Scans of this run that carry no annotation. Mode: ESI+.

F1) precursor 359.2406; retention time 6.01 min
359.239 100
185.070 29
167.060 22
314.127 17
213.065 8
315.133 7
186.073 4
171.116 4
195.054 4
357.260 4
250.879 4
196.057 3
123.083 3
97.971 3
357.213 3
161.110 3
156.099 3
280.839 3

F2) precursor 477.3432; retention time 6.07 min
110.071 100
334.286 36
362.277 24
156.075 11
265.063 11
79.928 9
335.292 9
246.162 8
412.124 8
431.227 8
332.119 7
407.127 7
389.109 7
299.250 7
202.121 6
140.927 6
363.278 6
211.105 6

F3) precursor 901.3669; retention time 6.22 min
901.367 100
281.098 18
453.173 14
539.211 12
625.242 12
488.308 12
711.279 12
471.188 11
483.273 11
367.133 11
83.024 10
643.255 10
729.286 9
299.255 9
557.210 9
626.248 9
491.228 8
588.197 8

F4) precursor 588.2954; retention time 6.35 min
326.268 100
327.272 31
178.055 26
258.020 17
115.021 16
161.026 15
313.272 13
280.263 10
160.043 10
350.068 10
358.239 10
186.982 7
88.041 7
359.242 6
132.049 6
212.016 5
179.039 4
264.270 4

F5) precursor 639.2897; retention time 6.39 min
313.273 100
314.278 27
155.011 25
331.188 13
311.255 9
211.036 8
239.238 7
315.276 6
229.053 5
309.010 5
85.104 5
437.196 4
234.975 4
332.186 4
156.012 3
173.022 3
355.187 3
247.057 3

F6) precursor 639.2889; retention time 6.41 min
313.272 100
314.276 34
155.010 22
229.048 7
311.257 7
98.986 6
173.022 6
111.121 5
291.006 5
234.975 5
211.036 4
437.194 4
449.272 4
257.243 3
247.057 3
95.085 3
315.280 3
156.012 3

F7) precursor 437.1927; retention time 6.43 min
437.191 100
296.095 10
199.097 10
182.139 10
83.086 9
143.116 9
241.120 8
287.123 8
303.115 8
328.233 8
357.145 8
205.133 7
235.093 7
100.115 7
271.089 7
146.080 7
155.975 7
390.185 7

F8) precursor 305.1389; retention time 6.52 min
215.106 100
236.112 64
245.115 59
222.115 48
216.115 44
234.115 40
252.128 33
266.120 32
208.098 30
275.125 28
246.119 28
227.106 25
209.110 24
224.112 21
132.081 18
214.102 18
264.124 17
254.128 15

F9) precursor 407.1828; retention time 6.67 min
407.182 100
95.087 17
401.970 13
331.181 12
105.074 12
87.096 11
405.240 11
104.966 11
107.093 11
84.084 10
181.118 10
108.051 10
225.086 10
214.019 10
308.134 10
95.061 10
179.106 9
169.140 9

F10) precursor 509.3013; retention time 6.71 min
445.304 100
195.001 60
156.076 52
412.245 45
509.303 45
446.305 41
313.271 38
348.250 36
176.992 28
333.201 25
257.096 23
110.070 21
155.005 20
349.257 20
507.271 20
446.163 18
433.231 18
169.024 17

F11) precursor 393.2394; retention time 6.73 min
113.001 100
169.026 84
149.021 27
282.037 19
182.043 18
327.176 18
250.057 17
150.032 16
319.089 16
203.145 15
316.198 14
125.107 14
193.063 14
391.281 14
195.101 14
168.954 13
350.151 13
198.100 12

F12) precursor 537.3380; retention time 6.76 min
537.334 100
130.999 22
325.221 12
84.080 12
182.101 11
155.065 11
188.983 10
337.005 10
343.217 10
504.792 9
210.985 9
280.084 9
412.184 9
443.672 9
469.102 9
243.081 9
502.561 9
116.071 9

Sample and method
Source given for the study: environmental samples
Instrument: maXis
Study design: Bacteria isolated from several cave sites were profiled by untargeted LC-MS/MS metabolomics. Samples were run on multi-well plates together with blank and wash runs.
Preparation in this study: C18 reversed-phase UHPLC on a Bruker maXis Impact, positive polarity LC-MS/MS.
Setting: cave
Material: bacterial isolate
Data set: Cave Bacteria Metabolic Profiling
